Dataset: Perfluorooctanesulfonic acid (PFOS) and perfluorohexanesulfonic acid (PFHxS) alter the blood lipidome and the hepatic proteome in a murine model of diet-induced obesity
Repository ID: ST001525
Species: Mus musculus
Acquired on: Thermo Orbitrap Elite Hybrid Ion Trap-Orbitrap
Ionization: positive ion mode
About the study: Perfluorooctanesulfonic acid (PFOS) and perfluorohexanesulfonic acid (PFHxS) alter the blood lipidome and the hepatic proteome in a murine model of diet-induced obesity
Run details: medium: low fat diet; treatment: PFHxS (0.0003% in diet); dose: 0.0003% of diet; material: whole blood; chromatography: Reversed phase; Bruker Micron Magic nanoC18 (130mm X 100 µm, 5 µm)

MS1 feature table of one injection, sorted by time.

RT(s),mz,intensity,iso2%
1077,738.371,8.1e2,-
1077,358.066,6.8e2,-
1080,430.888,3.2e3,-
1080,432.886,2.4e3,-
1081,400.985,6.5e2,-
1083,566.888,9.6e2,-
1089,507.084,7.9e2,-
1091,441.297,6.7e2,-
1092,537.858,8.4e2,-
1094,491.053,6.6e2,-
1100,411.222,1.3e3,-
1101,433.204,2.3e3,-
1113,393.209,3.6e3,-
1113,371.228,2.4e3,-
1113,388.254,2.0e3,-
1115,566.812,6.1e2,-
1123,600.869,6.9e2,-
1124,430.888,4.1e3,-
1124,432.885,2.9e3,-
1124,428.891,2.4e3,-
1124,434.882,1.7e3,-
1124,454.867,1.4e3,-
1124,452.870,1.3e3,-
1124,450.873,8.3e2,-
1134,579.170,7.8e2,-
1139,566.812,6.3e2,-
1144,430.888,2.0e3,-
1144,454.867,7.7e2,-
1145,414.269,7.0e2,-
1145,470.099,7.0e2,-
1151,379.916,6.6e2,-
1154,358.066,8.2e2,-
1157,455.249,2.8e3,-
1157,472.275,2.2e3,-
1157,365.105,1.1e3,-
1158,477.231,5.3e3,-
1161,432.885,2.9e3,-
1161,454.867,1.3e3,-
1161,758.222,7.6e2,-
1161,509.874,6.7e2,-
1163,430.888,3.4e3,-
1163,428.891,1.6e3,-
1163,434.882,1.2e3,-
1164,523.133,7.2e2,-
1164,616.140,6.3e2,-
1167,432.280,3.8e3,-
1167,437.236,3.7e3,-
1167,415.254,3.6e3,-
1170,377.146,7.7e2,-
1171,431.092,7.7e2,-
1171,920.859,6.1e2,-
1171,931.849,6.1e2,-
1173,374.098,6.2e2,-
1173,498.115,6.0e2,-
1177,702.863,6.3e2,-
1178,515.891,1.1e3,-
1178,454.867,8.5e2,-
1178,600.868,6.5e2,-
1180,425.288,7.9e2,-
1181,627.838,2.9e3,-
1181,781.824,7.6e2,-
1187,920.859,6.5e2,-
1189,623.196,7.4e2,-
1190,452.870,7.5e2,-
1194,430.888,3.3e3,-
1194,432.885,2.4e3,-
1194,477.231,6.9e2,-
1202,428.891,2.1e3,-
1204,432.885,3.0e3,-
1206,516.301,5.1e3,-
1207,521.257,7.5e3,-
1207,499.275,5.2e3,-
1215,476.307,6.8e3,-
1215,481.262,5.3e3,-
1215,459.280,4.6e3,-
1220,616.869,6.2e2,-
1226,383.204,6.7e2,-
1229,759.223,7.1e2,-
1229,787.842,6.3e2,-
1232,434.882,1.5e3,-
1232,450.873,6.7e2,-
1234,454.867,9.8e2,-
1236,432.885,3.1e3,-
1236,667.222,1.1e3,-
1236,645.240,6.7e2,-
1237,430.888,3.1e3,-
1237,452.870,1.1e3,-
1237,381.022,6.3e2,-
1239,640.285,6.7e2,-
1240,381.225,1.2e3,-
1240,490.286,6.1e2,-
1242,428.891,1.5e3,-
1242,511.780,7.2e2,-
1242,418.995,6.5e2,-
1244,499.275,1.1e3,-
1244,521.257,1.1e3,-
1245,516.301,9.0e2,-
1245,730.827,7.4e2,-
1245,600.290,7.3e2,-
1251,355.086,1.6e3,-
1251,580.354,9.2e2,-
1251,405.210,6.3e2,-
1251,654.125,6.1e2,-
1254,358.066,6.5e2,-
1257,525.288,8.4e3,-
1257,503.306,7.5e3,-
1257,815.214,7.7e2,-
1258,736.844,6.4e2,-
1260,610.313,6.3e2,-
1266,843.409,7.6e2,-
1266,383.204,7.1e2,-
1267,781.824,6.0e2,-
1269,430.888,3.7e3,-
1275,596.132,6.6e2,-
1276,523.133,9.4e2,-
1279,534.312,1.1e3,-
1279,689.266,6.2e2,-
1281,452.870,1.3e3,-
1281,454.867,1.1e3,-
1281,539.268,9.3e2,-
1281,537.858,7.1e2,-
1281,374.097,6.7e2,-
1282,447.123,1.6e3,-
1282,684.311,1.0e3,-
1282,711.248,8.4e2,-
1287,430.888,4.5e3,-
1287,432.885,3.2e3,-
1287,428.891,2.1e3,-
1287,565.283,1.8e3,-
1287,543.301,1.7e3,-
1287,560.328,1.6e3,-
1287,434.883,1.6e3,-
1287,624.380,1.3e3,-
1287,450.873,6.6e2,-
1291,506.087,1.0e3,-
1299,373.105,6.5e2,-
1299,461.876,6.2e2,-
1301,356.073,1.1e3,-
1302,381.225,1.9e3,-
1302,449.114,1.2e3,-
1302,507.102,6.3e2,-
1304,391.284,1.2e3,-
1305,393.083,1.0e3,-
1305,759.222,8.4e2,-
1305,566.812,6.1e2,-
1307,431.092,7.2e2,-
1307,351.178,7.2e2,-
1309,683.349,1.4e3,-
1309,360.032,6.1e2,-
1309,689.159,6.1e2,-
1310,381.022,7.5e2,-
1313,430.888,4.0e3,-
1313,682.422,6.8e2,-
1314,652.146,9.0e2,-
1316,561.312,1.5e3,-
1316,673.362,8.2e2,-
1316,533.191,6.6e2,-
1316,615.358,6.1e2,-
1318,578.338,2.4e3,-
1318,668.406,2.2e3,-
1318,583.294,1.8e3,-
1321,543.301,2.0e3,-
1321,565.283,1.5e3,-
1321,596.155,1.1e3,-
1321,728.337,9.3e2,-
1323,604.354,3.8e3,-
1323,609.309,2.7e3,-
1323,741.195,1.4e3,-
1323,521.257,1.3e3,-
1323,499.275,1.0e3,-
1323,743.194,6.6e2,-
1323,477.231,6.5e2,-
1323,670.174,6.4e2,-
1325,587.327,3.8e3,-
1325,441.298,1.1e3,-
1325,540.160,6.4e2,-
1325,580.124,6.2e2,-
1327,393.298,2.0e3,-
1327,414.270,1.2e3,-
1327,758.222,1.1e3,-
1327,405.210,9.3e2,-
1327,417.210,6.9e2,-
1327,596.132,6.5e2,-
1327,696.847,6.2e2,-
1327,485.043,6.1e2,-
1330,355.085,4.6e3,13
1330,595.154,2.5e3,-
1330,651.145,1.5e3,-
1330,525.288,1.4e3,-
1330,481.262,9.7e2,-
1330,629.314,7.7e2,-
1330,687.201,7.3e2,-
1330,654.125,7.0e2,-
1330,503.306,6.4e2,-
1330,459.280,6.2e2,-
1331,581.103,1.2e3,-
1336,667.176,3.2e3,-
1336,607.210,7.4e2,-
1336,464.894,6.2e2,-
1341,669.174,1.2e3,-
1341,616.140,8.3e2,-
1341,507.084,8.3e2,-
1342,736.844,6.2e2,-
1345,683.840,1.6e3,-
1345,565.072,7.7e2,-
1345,454.867,6.2e2,-
1347,712.432,1.4e3,-
1347,659.385,7.3e2,-
1351,622.364,4.9e3,-
1351,605.338,2.2e3,-
1351,425.287,7.2e2,-
1353,627.320,2.0e3,-
1353,428.891,1.9e3,-
1353,543.301,1.6e3,-
1353,434.882,1.6e3,-
1353,521.257,1.6e3,-
1353,609.309,1.4e3,-
1355,653.335,1.9e3,-
1355,565.283,1.7e3,-
1355,499.275,9.9e2,-
1355,418.995,6.0e2,-
1357,648.380,2.7e3,-
1357,631.354,2.4e3,-
1357,453.344,7.0e2,-
1359,680.704,1.0e3,-
1359,437.236,7.7e2,-
1359,600.869,6.4e2,-
1362,525.288,1.5e3,-
1362,503.306,1.3e3,-
1362,569.314,1.1e3,-
1362,465.143,9.2e2,-
1362,376.899,8.9e2,-
1363,481.262,1.3e3,-
1363,459.280,1.0e3,-
1368,452.871,1.3e3,-
1368,470.099,9.7e2,-
1369,435.251,7.5e2,-
1369,446.242,7.1e2,-
1369,464.894,6.3e2,-
1372,514.241,6.9e2,-
1372,352.028,6.6e2,-
1373,358.066,7.5e2,-
1373,787.841,7.2e2,-
1373,374.098,6.5e2,-
1374,560.871,6.9e2,-
1374,534.348,6.1e2,-
1379,413.077,1.1e3,-
1379,594.352,1.0e3,-
1379,759.223,7.1e2,-
1380,680.704,9.6e2,-
1382,543.301,1.5e3,-
1382,360.207,6.6e2,-
1384,741.388,4.8e3,-
1384,719.406,4.7e3,-
1384,666.391,4.0e3,-
1384,649.364,1.8e3,-
1384,671.346,1.5e3,-
1384,609.309,1.5e3,-
1384,587.328,1.4e3,-
1384,736.843,6.3e2,-
1384,521.257,6.3e2,-
1386,647.158,3.0e3,-
1386,625.176,1.2e3,-
1391,679.411,8.3e3,-
1391,547.332,1.5e3,-
1391,525.288,8.8e2,-
1391,479.247,6.9e2,-
1391,693.410,6.3e2,-
1391,465.778,6.0e2,-
1393,701.393,5.4e3,-
1393,569.314,1.5e3,-
1393,503.306,1.1e3,-
1393,457.265,1.0e3,-
1394,371.316,7.4e2,-
1401,566.428,7.1e2,-
1403,643.024,6.8e2,-
1405,638.378,1.4e3,-
1405,383.204,1.3e3,-
1405,824.485,6.1e2,-
1407,488.293,1.0e3,-
1407,561.348,7.1e2,-
1407,498.251,7.1e2,-
1408,578.375,1.5e3,-
1408,653.335,1.3e3,-
1408,490.269,9.6e2,-
1408,393.211,8.9e2,-
1408,742.196,7.3e2,-
1410,780.459,6.2e3,15
1410,763.432,2.3e3,-
1410,785.414,2.0e3,-
1410,631.353,1.7e3,-
1410,587.327,1.6e3,-
1410,479.779,1.3e3,-
1410,543.301,9.2e2,-
1410,390.733,8.6e2,-
1410,715.372,8.1e2,-
1410,404.202,6.9e2,-
1410,781.443,6.4e2,-
1410,604.354,6.1e2,-
1412,710.417,2.5e3,-
1412,487.791,1.7e3,-
1412,609.309,1.5e3,-
1412,501.259,1.4e3,-
1412,382.220,8.5e2,-
1412,498.782,7.4e2,-
1414,673.833,6.1e2,-
1415,479.278,2.6e3,-
1415,693.390,1.0e3,-
1415,635.385,8.7e2,-
1415,425.215,6.6e2,-
1416,736.433,1.2e3,-
1416,569.315,1.0e3,-
1416,431.092,8.8e2,-
1416,657.367,7.1e2,-
1416,353.194,6.5e2,-
1416,507.084,6.5e2,-
1416,381.225,6.3e2,-
1418,740.464,7.2e3,9
1418,633.143,4.2e3,-
1418,723.437,3.9e3,-
1418,745.419,1.8e3,-
1418,591.359,1.2e3,-
1418,434.882,1.1e3,-
1418,613.341,1.1e3,-
1418,547.333,1.1e3,-
1418,503.306,8.5e2,-
1418,719.406,8.4e2,-
1418,575.844,6.4e2,-
1419,611.161,1.2e3,-
1419,362.222,6.5e2,-
1421,651.866,6.8e2,-
1421,495.197,6.6e2,-
1422,430.888,4.0e3,-
1422,432.885,2.7e3,-
1422,371.316,8.0e2,-
1424,393.298,2.2e3,-
1424,428.891,1.9e3,-
1424,452.870,8.6e2,-
1424,523.774,6.3e2,-
1425,825.469,7.7e2,-
1425,472.114,6.7e2,-
1425,580.124,6.6e2,-
1425,465.282,6.5e2,-
1427,433.083,6.0e2,-
1428,510.306,1.5e3,-
1428,512.282,1.5e3,-
1428,524.307,7.0e2,-
1428,507.101,6.2e2,-
1430,501.291,3.9e3,-
1432,518.317,7.6e2,-
1434,631.354,1.8e3,-
1434,807.458,1.4e3,-
1434,404.233,1.0e3,-
1436,509.804,3.3e3,-
1436,824.485,2.9e3,-
1436,523.272,1.5e3,-
1436,697.362,1.0e3,-
1436,829.440,7.4e2,-
1436,423.207,6.8e2,-
1437,675.380,1.3e3,-
1437,520.264,1.2e3,-
1437,520.795,1.1e3,-
1437,412.746,1.1e3,-
1437,754.443,6.9e2,-
1437,737.417,6.7e2,-
1439,622.401,1.9e3,-
1442,784.490,2.4e3,-
1442,767.463,1.4e3,-
1442,591.359,1.1e3,-
1442,613.341,9.6e2,-
1442,635.385,8.8e2,-
1442,657.367,7.8e2,-
1442,605.374,7.8e2,-
1442,592.391,6.7e2,-
1443,611.858,6.9e2,-
1446,383.204,7.9e2,-
1447,542.808,1.8e3,-
1447,542.779,9.1e2,-
1447,554.834,6.1e2,-
1449,869.495,8.9e2,-
1450,523.304,5.9e3,-
1450,534.295,2.5e3,-
1450,540.330,1.4e3,-
1450,434.882,7.0e2,-
1451,531.817,3.5e3,-
1451,545.286,2.1e3,-
1451,543.310,9.0e2,-
1453,542.277,1.5e3,-
1453,571.795,7.2e2,-
1456,426.246,9.8e2,-
1456,445.219,8.3e2,-
1457,868.511,9.8e2,-
1457,434.759,8.5e2,-
1457,692.406,7.4e2,-
1457,719.406,7.2e2,-
1459,351.178,6.9e2,-
1460,437.237,7.8e2,-
1462,587.327,6.7e2,-
1463,582.786,6.6e2,-
1465,567.801,1.1e3,-
